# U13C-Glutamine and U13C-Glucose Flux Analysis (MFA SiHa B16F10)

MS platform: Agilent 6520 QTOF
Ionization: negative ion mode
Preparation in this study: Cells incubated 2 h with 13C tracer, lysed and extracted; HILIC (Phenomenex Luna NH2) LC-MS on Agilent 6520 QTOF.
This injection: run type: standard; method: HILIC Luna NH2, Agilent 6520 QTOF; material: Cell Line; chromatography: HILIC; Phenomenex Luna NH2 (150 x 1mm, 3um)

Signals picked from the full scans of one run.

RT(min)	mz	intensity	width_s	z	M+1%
0.18	274.882	3.9e3	79	-	-
0.23	312.988	5.9e3	78	-	-
0.34	982.985	3.2e3	10	-	-
1.26	545.230	3.6e3	55	-	-
1.33	255.234	4.4e3	34	-	-
1.34	271.085	3.6e3	7	-	-
1.63	585.347	3.2e3	23	1	45
1.64	466.894	3.5e3	14	1	20
1.66	112.986	2.3e4	15	1	4
1.66	248.963	1.1e4	12	-	-
1.66	316.951	9.9e3	7	1	7
1.68	452.927	7.2e3	12	1	8
1.68	180.974	4.5e3	14	-	-
1.69	520.914	4.2e3	10	1	13
1.73	471.300	1.2e4	18	1	32
1.73	968.020	4.9e3	7	1	20
1.74	497.315	1.1e4	20	1	33
1.74	483.299	3.5e3	16	-	-
1.76	407.283	5.8e3	17	1	34
1.83	271.087	5.8e3	33	-	-
1.84	176.046	3.4e3	21	-	-
1.86	360.881	4.3e3	15	1	25
1.88	351.097	6.0e3	7	-	-
1.88	420.847	5.7e3	16	-	-
1.88	365.112	5.3e3	9	1	25
1.89	172.958	2.6e4	36	-	-
1.91	345.016	1.3e4	13	1	27
1.91	253.022	1.0e4	20	1	18
1.91	285.049	5.0e3	9	-	-
1.91	268.087	3.6e3	22	-	-
1.93	312.989	2.6e4	17	-	-
1.93	390.967	2.4e4	17	-	-
1.93	330.999	1.3e4	19	1	24
1.93	154.948	1.1e4	34	-	-
1.93	450.934	1.0e4	17	1	34
1.93	256.962	5.5e3	21	-	-
1.93	422.993	5.0e3	14	1	33
1.93	314.987	3.8e3	12	-	-
1.94	372.951	8.3e3	13	1	29
1.94	404.982	7.6e3	14	1	31
1.94	392.963	5.5e3	17	-	-
1.94	316.929	4.5e3	29	-	-
1.98	292.893	1.6e5	23	-	-
1.98	370.870	1.0e5	20	1	25
1.98	412.827	3.8e4	19	1	32
1.98	490.805	3.1e4	17	1	38
1.98	294.891	2.8e4	18	-	-
1.98	550.772	1.6e4	17	1	44
1.98	233.925	1.1e4	23	-	-
1.98	234.924	8.4e3	28	-	-
1.98	628.750	8.0e3	16	1	47
1.98	313.989	7.1e3	14	-	-
1.98	391.968	6.7e3	15	-	-
1.98	336.901	5.9e3	18	1	29
1.98	321.870	4.8e3	32	-	-
1.98	396.869	4.6e3	13	1	30
1.98	295.891	4.4e3	23	-	-
1.98	196.904	4.2e3	21	-	-
1.98	474.844	3.4e3	14	-	-
1.99	352.860	7.5e4	21	1	27
1.99	232.925	6.6e4	30	-	-
1.99	310.904	6.6e4	20	1	22
1.99	430.838	4.1e4	18	1	30
1.99	293.892	3.2e4	29	-	-
1.99	274.882	2.1e4	24	-	-
1.99	373.867	5.1e3	14	-	-
1.99	508.814	5.0e3	16	1	43
1.99	214.914	4.6e3	15	1	19
1.99	590.766	4.0e3	23	-	-
1.99	276.879	3.8e3	22	-	-
1.99	334.939	3.1e3	23	-	-
2.01	512.788	3.8e3	24	-	-
2.01	452.820	3.5e3	23	-	-
2.03	275.882	5.1e3	20	-	-
2.03	136.937	4.0e3	33	-	-
2.08	585.343	3.2e3	33	-	-
2.09	384.883	3.3e3	10	-	-
2.14	360.880	3.3e3	11	-	-
2.19	321.867	4.2e3	10	-	-
2.29	246.941	5.4e3	30	-	-
2.29	366.875	3.7e3	14	1	28
2.33	306.908	8.5e3	26	-	-
2.33	384.885	3.8e3	27	-	-
2.33	324.918	3.1e3	26	-	-
2.54	966.005	2.7e5	28	1	20
2.54	1001.923	6.3e3	28	-	-
2.56	955.975	5.4e4	28	-	-
2.59	806.990	4.7e3	26	-	-
2.64	999.925	7.0e3	34	-	-
2.64	705.994	5.2e3	21	-	-
2.64	727.995	3.7e3	22	-	-
2.64	855.981	3.1e3	18	1	21
2.66	805.988	2.7e4	26	-	-
2.66	119.036	2.3e4	20	1	7
2.66	957.973	1.8e4	28	1	20
2.66	956.978	1.0e4	28	-	-
2.66	866.009	3.6e3	27	-	-
2.69	982.995	4.8e3	34	-	-
2.76	297.048	8.9e3	16	1	31
2.78	313.079	5.2e4	14	1	29
